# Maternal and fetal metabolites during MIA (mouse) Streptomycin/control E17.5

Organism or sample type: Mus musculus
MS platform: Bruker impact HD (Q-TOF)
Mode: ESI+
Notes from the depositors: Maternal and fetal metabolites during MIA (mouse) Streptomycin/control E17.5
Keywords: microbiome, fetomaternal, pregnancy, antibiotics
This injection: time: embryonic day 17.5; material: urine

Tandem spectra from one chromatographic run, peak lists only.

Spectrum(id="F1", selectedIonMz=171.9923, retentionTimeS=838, mz=np.array([89.0117,97.0081,107.9499,108.9844,109.0990,113.9672,116.9197,122.0175,125.9866,129.9353,130.0106,130.9640,131.0072,132.0020,132.9336,133.9680,137.9600,140.9543,141.9512,144.0005,144.9734,145.9330,148.0149,148.9760,149.9386,149.9810,150.0152,150.9622,153.9588,157.9873,158.9618,160.9620,166.9781,167.9493,168.9806,169.9802]), y=np.array([13,10,13,10,11,14,13,10,8,16,21,24,14,33,10,11,10,8,6,13,9,13,26,78,23,7,100,10,11,13,11,12,15,9,12,8]))

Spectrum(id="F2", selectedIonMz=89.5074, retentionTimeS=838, mz=np.array([77.9984,86.0081,87.0044]), y=np.array([5,5,100]))

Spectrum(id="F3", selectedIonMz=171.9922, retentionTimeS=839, mz=np.array([107.9519,113.9600,122.0186,124.9558,125.9671,128.9875,130.0061,130.9581,131.9291,131.9751,132.0041,132.9576,141.9455,143.9681,143.9984,147.9875,148.0186,148.9763,149.9430,149.9801,150.0154,150.9829,155.9748,156.9733,158.1112,159.9700]), y=np.array([5,7,5,8,14,14,35,9,9,9,19,5,7,9,8,7,32,100,18,7,84,9,18,13,4,5]))

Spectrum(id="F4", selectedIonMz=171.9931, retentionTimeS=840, mz=np.array([83.0855,88.9531,112.9782,122.0192,130.0054,130.9651,131.0091,131.9292,131.9757,132.0047,148.0189,148.9765,149.9399,150.0153,150.9509,152.0203,153.9607,154.9678,154.9882,156.9785,159.9693,167.9511,167.9784,168.9709]), y=np.array([8,9,16,9,27,42,12,37,16,18,60,100,6,84,21,9,8,6,13,17,8,12,9,11]))

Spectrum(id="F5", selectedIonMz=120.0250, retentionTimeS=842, mz=np.array([87.0025,89.9622,94.0125,96.0089,97.0093,99.0084,100.0122,107.8904,108.0159,108.9637,111.9704,113.9609,117.0185,118.0246]), y=np.array([7,3,5,3,8,8,6,4,100,5,6,3,11,4]))

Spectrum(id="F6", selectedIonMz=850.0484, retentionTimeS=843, mz=np.array([157.9723,173.9955,185.9472,220.9908,230.8862,236.9650,245.9314,312.8443,318.7915,357.9477,359.9377,382.8225,385.8644,422.7624,451.9609,454.7423,488.2707,500.9949,538.7420,543.9643,563.9672,583.9721,663.6154,675.9631,682.1715,693.9729,708.0719,740.8134,771.4351,776.5811,796.4654,807.9056,807.9990,809.0092,843.5730,850.0512]), y=np.array([4,5,5,4,3,7,4,3,5,3,5,4,5,4,6,4,4,4,4,8,5,5,4,5,4,5,4,5,4,4,3,6,100,23,6,29]))

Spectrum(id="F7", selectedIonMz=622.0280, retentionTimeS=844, mz=np.array([97.9710,153.1652,204.9758,223.9292,243.9465,262.8235,264.8646,267.9417,282.8882,311.9395,329.9598,334.7987,346.8259,347.1665,351.9547,373.8277,377.7822,388.2688,395.9696,413.7824,437.2785,449.7346,452.6717,452.7168,460.2532,460.8740,464.7453,475.2707,477.9921,540.0101,541.8213,558.0220,579.8605,586.7675,590.4873,622.0272]), y=np.array([5,6,5,5,5,4,4,8,6,6,7,5,6,4,6,6,7,6,5,5,5,5,6,4,5,6,5,6,17,6,6,10,6,6,5,100]))

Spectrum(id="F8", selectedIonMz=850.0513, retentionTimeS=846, mz=np.array([83.0191,143.0514,164.1112,183.9655,245.9372,266.9124,275.9172,344.9381,362.8160,388.1882,432.9428,521.1664,523.9547,534.6084,563.9688,571.7180,582.9733,583.9721,584.1750,603.1776,609.6733,627.6399,655.9571,660.9432,675.9819,693.9933,702.4445,707.6189,712.7253,745.6149,807.9081,807.9973,808.2642,809.0048,826.0662,850.0491]), y=np.array([4,4,4,5,5,5,5,4,4,4,4,4,10,5,5,4,4,3,5,5,4,3,7,4,21,9,3,4,3,4,14,100,3,18,4,38]))

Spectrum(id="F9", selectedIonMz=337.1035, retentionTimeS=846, mz=np.array([85.0664,160.9599,172.8616,177.0479,196.9642,199.9289,201.8537,207.0609,223.8411,237.9087,249.8967,251.8111,255.9131,260.8807,262.8578,265.9067,266.8585,267.8457,271.8670,272.8205,273.8566,276.2030,281.8733,290.8793,294.1340,295.9026,302.8073,308.0224,309.9232,312.0256,312.9183,314.0200,319.2543,330.8696,331.8585,337.1008]), y=np.array([12,8,7,10,6,7,14,8,12,14,7,7,17,8,11,7,8,9,9,8,9,8,10,12,8,22,7,7,11,11,8,9,9,10,11,100]))

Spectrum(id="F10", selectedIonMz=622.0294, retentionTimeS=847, mz=np.array([125.9868,206.9704,224.9481,226.8629,226.8906,245.9389,249.8231,250.1768,252.9848,290.9394,306.9430,309.9353,348.2631,354.9618,377.7913,393.9779,405.8845,413.9537,443.2559,446.7997,452.7527,468.7600,469.7888,475.9953,477.9778,488.3149,518.9362,519.9971,522.0978,529.9801,535.7251,546.2849,558.9694,561.4956,578.9917,622.0291]), y=np.array([4,4,6,5,4,5,5,4,6,7,5,4,5,5,5,8,4,6,8,4,5,5,4,11,5,11,4,4,4,5,5,4,6,7,5,100]))

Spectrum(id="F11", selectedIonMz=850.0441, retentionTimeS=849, mz=np.array([83.0217,150.9384,183.9521,227.9307,240.9899,245.9374,246.9679,256.9711,281.8807,288.9397,337.9261,370.9879,398.9257,474.7113,508.1589,524.1956,543.9498,563.9704,564.9705,569.9798,583.9728,622.0455,644.6058,655.9764,673.6005,675.9905,676.9930,682.9418,693.0017,746.3477,751.0066,761.4912,807.9976,809.0106,810.0276,850.0544]), y=np.array([5,4,7,3,3,5,4,3,3,4,4,4,4,4,3,3,6,4,4,3,7,4,4,3,3,10,6,6,4,6,3,3,100,10,3,24]))

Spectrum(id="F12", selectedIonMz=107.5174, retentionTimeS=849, mz=np.array([77.0006,86.0066,94.9570,95.0097,98.0164,104.0319]), y=np.array([30,100,57,30,39,38]))

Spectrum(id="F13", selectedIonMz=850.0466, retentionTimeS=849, mz=np.array([111.9757,192.9999,207.0008,246.9259,257.9533,297.9302,318.9221,319.9341,323.8865,329.9400,337.9361,367.9971,431.9368,528.0999,541.9637,543.9539,601.9941,602.0544,613.1411,616.8036,669.2087,675.9850,676.9857,690.7001,702.6702,703.7542,711.8354,716.1977,732.6345,740.7571,802.7437,807.9994,809.0076,810.0143,811.9778,850.0475]), y=np.array([5,4,3,4,5,4,4,5,4,3,4,3,3,4,4,5,3,4,3,3,4,4,3,4,3,3,4,4,3,4,3,100,11,4,3,33]))

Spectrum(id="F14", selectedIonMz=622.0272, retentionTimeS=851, mz=np.array([191.9037,218.9141,229.9595,243.9297,245.9271,245.9450,264.8716,269.9378,307.9518,308.9171,309.9533,311.0062,333.8090,351.9578,358.2296,365.8459,375.7321,391.9735,413.2545,413.9618,415.9482,426.8161,466.8200,475.9989,477.9858,517.3013,534.7986,534.8467,539.8994,540.0030,545.8242,561.7354,572.6764,577.0593,580.7301,622.0267]), y=np.array([4,4,3,5,4,5,3,4,3,5,7,5,4,6,4,4,7,3,3,3,5,4,4,6,13,4,4,4,4,7,3,6,3,5,4,100]))

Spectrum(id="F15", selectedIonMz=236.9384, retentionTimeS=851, mz=np.array([90.9764,124.9667,151.9585,151.9910,157.9738,168.9277,169.9360,171.9184,178.9223,179.9274,186.9320,191.9940,192.9333,194.9795,195.9137,201.9184,203.9310,212.9590,212.9900,213.9238,214.8638,214.9916,218.8615,231.9381,232.9305,236.9386]), y=np.array([20,11,12,7,9,7,22,14,8,5,10,11,15,9,12,24,8,12,17,100,9,15,7,30,29,8]))

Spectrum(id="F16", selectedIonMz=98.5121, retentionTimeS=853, mz=np.array([80.9745,87.0044,90.9435,96.0096,97.0070]), y=np.array([5,100,4,53,6]))

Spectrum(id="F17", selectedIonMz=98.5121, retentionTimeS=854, mz=np.array([86.9547,87.0045,90.9479,95.0117,95.8758,96.0100]), y=np.array([4,100,9,10,5,75]))

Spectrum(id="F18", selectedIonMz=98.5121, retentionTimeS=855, mz=np.array([79.9406,82.9966,86.0078,87.0038,88.0042,88.0224,90.0045,90.9457,95.0114,96.0081]), y=np.array([3,7,5,100,5,7,5,6,6,76]))

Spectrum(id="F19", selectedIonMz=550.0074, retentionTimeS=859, mz=np.array([95.0084,115.9584,133.9656,166.0189,222.9695,232.9230,233.9765,237.0064,249.9242,253.8870,303.8610,306.8628,320.8918,324.7897,361.7525,362.9236,365.9865,381.8115,396.8442,421.0036,442.4888,452.8242,460.7765,510.1330,514.9866,515.7748,518.2349,519.5187,519.9868,525.9788,526.9935,527.4885,527.9804,537.0024,538.5076,538.9999]), y=np.array([16,34,13,10,10,16,11,11,11,10,13,10,11,10,14,11,12,10,11,10,11,15,14,11,17,12,16,11,11,10,100,67,14,22,12,23]))

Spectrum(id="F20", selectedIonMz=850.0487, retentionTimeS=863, mz=np.array([164.2143,180.9719,227.9312,230.9244,232.9194,246.9161,247.9336,286.9055,299.9241,317.9245,327.8175,337.1068,342.9398,344.9540,374.7977,374.9112,431.9482,451.9428,452.9284,523.9601,537.8301,550.2242,563.9572,622.0121,655.9817,661.5785,667.7172,675.9806,708.5676,723.6196,725.3698,754.7719,789.9941,808.0029,808.9979,850.0451]), y=np.array([6,4,3,6,4,3,4,5,4,4,3,3,5,4,5,4,5,5,3,3,4,4,4,5,3,3,3,14,5,5,3,4,5,100,18,17]))

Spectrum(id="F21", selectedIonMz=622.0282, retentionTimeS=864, mz=np.array([158.9582,267.8925,267.9930,269.9530,286.9379,287.9489,289.9097,289.9462,307.9605,331.9583,340.7029,345.8272,391.9727,393.9709,395.9606,398.7867,425.7225,426.2452,463.8239,465.7641,465.8113,470.8716,475.9991,477.9274,479.2380,500.7677,516.0529,518.0071,520.0078,540.0042,542.8514,545.8171,558.0229,578.8911,587.3543,622.0298]), y=np.array([3,4,4,7,5,4,4,5,4,4,5,4,4,6,4,4,4,4,4,3,7,6,9,6,5,3,4,4,4,13,3,6,4,4,6,100]))

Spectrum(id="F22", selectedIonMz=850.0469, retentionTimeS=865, mz=np.array([233.8966,234.9747,236.9598,245.9259,252.0028,258.9702,317.9361,319.9345,328.9647,358.9362,369.9688,376.9382,404.1735,429.7562,524.6691,543.7982,543.9611,563.9795,588.8068,630.0690,655.9628,675.9711,693.9887,727.5777,730.2429,731.7300,771.1711,786.0844,792.6168,804.7819,805.9560,807.8849,807.9997,808.1047,809.0059,850.0502]), y=np.array([4,4,4,7,6,4,6,8,6,5,4,4,5,4,4,4,9,9,4,5,4,10,7,4,4,8,4,4,5,5,5,11,100,4,14,34]))

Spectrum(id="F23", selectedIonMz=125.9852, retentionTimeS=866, mz=np.array([84.9389,84.9594,102.9684,103.9730,106.0220]), y=np.array([10,100,43,13,15]))

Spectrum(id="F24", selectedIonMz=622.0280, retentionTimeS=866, mz=np.array([225.9322,228.9707,232.9229,243.9427,248.9177,253.9293,263.9499,270.0008,270.9121,281.8142,287.9445,291.9751,292.9239,292.9480,309.9526,323.9368,352.8115,356.1913,374.0155,378.7299,384.8155,386.2914,389.8235,393.9697,413.9844,415.9761,460.2025,480.7101,497.8068,517.7784,530.7650,539.9982,558.0409,559.1250,559.7175,622.0275]), y=np.array([4,3,3,7,4,4,4,5,4,5,6,5,3,3,4,4,4,4,4,4,6,5,4,5,4,12,5,4,4,4,8,9,5,4,5,100]))

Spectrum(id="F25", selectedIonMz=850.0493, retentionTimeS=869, mz=np.array([135.0003,152.9984,246.9218,252.9261,320.9303,369.9247,411.9473,543.9592,554.9036,612.0929,617.7998,675.9786,695.9906,696.8380,718.2139,735.1149,776.6594,807.9006,808.0019,809.0189,810.0003,850.0432]), y=np.array([4,3,3,3,7,4,3,4,4,4,3,9,8,5,3,3,3,14,100,8,3,28]))

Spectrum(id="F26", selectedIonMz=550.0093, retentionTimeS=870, mz=np.array([115.9585,133.9739,151.9700,206.0002,247.9312,250.9050,254.9662,258.8434,262.9282,267.0090,292.8103,316.8632,321.9220,374.9090,383.8183,388.6824,427.8758,427.9026,448.8451,451.7308,452.7688,464.8843,492.2580,503.9406,515.7460,519.5046,525.8176,525.9976,526.9919,527.4916,529.3700,537.9954,538.4876,538.9999,539.9969,541.8932]), y=np.array([9,15,17,10,21,8,8,9,9,8,8,9,13,9,9,11,11,13,18,10,13,11,9,17,9,20,9,13,100,21,12,14,10,15,11,9]))

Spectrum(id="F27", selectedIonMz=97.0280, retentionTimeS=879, mz=np.array([87.0052,97.0315]), y=np.array([100,79]))

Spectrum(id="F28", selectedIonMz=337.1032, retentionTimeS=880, mz=np.array([97.0872,127.9537,155.0577,156.8932,160.0100,194.8640,195.0724,213.8431,216.8965,220.9135,236.9141,240.8384,242.8600,250.9195,259.8658,260.8582,279.0691,282.9315,289.8687,290.9298,295.9013,312.9164,315.9013,326.9197,337.1022]), y=np.array([12,8,11,7,7,8,8,6,4,8,11,10,7,6,7,11,6,8,6,8,5,15,15,12,100]))

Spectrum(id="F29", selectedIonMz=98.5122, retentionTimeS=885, mz=np.array([77.9968,86.0093,87.0063,88.0229,92.9485,95.0121,96.0088]), y=np.array([13,11,44,13,9,11,100]))

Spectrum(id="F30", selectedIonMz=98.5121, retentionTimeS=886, mz=np.array([87.0042,88.0389,90.9461,96.0088]), y=np.array([100,17,15,45]))

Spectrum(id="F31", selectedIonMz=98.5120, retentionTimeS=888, mz=np.array([86.0076,87.0047,88.0252,90.9485,96.0088]), y=np.array([9,100,11,8,58]))

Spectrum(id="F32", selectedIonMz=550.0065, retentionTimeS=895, mz=np.array([133.9759,151.9747,184.9593,214.9073,248.9784,281.8930,290.8939,325.3769,334.9174,358.9326,359.9022,394.8236,399.8571,425.8979,445.7460,448.8811,451.9791,471.8470,505.0137,523.7003,525.9297,526.9921,527.4995,527.9958,529.0175,538.0004,538.5117,539.5069]), y=np.array([11,10,12,8,8,10,9,12,8,7,8,6,8,9,9,8,6,8,8,15,14,100,14,10,9,9,12,9]))

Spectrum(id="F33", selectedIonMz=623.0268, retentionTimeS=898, mz=np.array([203.9676,206.9772,208.9669,221.9299,245.9393,246.9256,247.9308,248.9189,248.9783,257.9341,265.9386,266.9223,266.9522,267.9387,269.9335,270.0040,274.9255,287.9536,288.9370,289.9546,290.0046,293.9145,311.9172,311.9480,327.9488,331.9514,351.9633,356.9640,373.9609,392.0345,393.9720,415.9707,455.9802,478.9549,508.4572,524.7487]), y=np.array([34,29,44,41,90,67,37,100,29,51,37,27,28,58,65,51,28,92,44,30,34,30,27,28,28,30,46,29,29,38,82,47,27,29,47,56]))

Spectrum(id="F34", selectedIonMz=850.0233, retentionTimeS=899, mz=np.array([104.0091,170.9657,175.9902,221.9418,236.9599,248.9166,256.9713,257.9497,285.9780,291.9287,317.9455,320.9136,322.9304,339.9425,354.7397,359.9495,373.0100,431.9730,432.8924,451.9586,471.9531,483.0014,523.9613,543.8636,543.9545,563.9562,563.9852,583.9427,655.9935,656.2441,675.8984,675.9844,677.9910,808.0035,809.0131,848.4572]), y=np.array([6,6,9,7,6,11,11,6,6,5,8,7,5,9,5,11,5,8,6,11,5,7,12,5,24,8,14,6,7,5,6,29,8,100,19,5]))

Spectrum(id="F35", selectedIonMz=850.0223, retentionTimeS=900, mz=np.array([95.0095,161.0345,175.9981,245.9360,257.9423,265.9432,277.9560,319.9311,320.9152,328.9623,332.9763,348.9813,359.9426,360.9453,388.9813,391.9263,411.9400,431.9490,450.9451,451.9510,471.9455,543.9664,544.8577,561.9836,563.9662,583.9417,635.9501,655.9739,675.9300,675.9815,694.0118,721.9207,750.6892,807.9983,808.9398,808.9998]), y=np.array([5,5,7,14,5,5,6,5,5,8,6,5,16,6,5,7,15,5,6,6,5,25,6,5,10,6,5,6,6,28,9,6,5,100,5,6]))

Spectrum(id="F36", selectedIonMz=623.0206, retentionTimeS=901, mz=np.array([112.1068,141.0966,152.9752,182.9656,185.9476,190.9773,207.9860,215.9808,232.9291,243.9311,245.9345,246.9241,248.9104,269.9362,271.9290,287.9377,289.9404,289.9715,293.9146,310.9323,329.9667,331.9191,332.9625,336.9439,352.9423,398.9670,411.9913,475.9807,477.9874,483.2804,489.9000,502.6609,533.9633,540.0242,605.2055,621.4898]), y=np.array([36,34,36,43,42,57,70,45,62,60,51,45,45,45,36,43,83,36,34,40,45,42,36,40,45,36,87,38,57,100,47,49,40,43,83,42]))
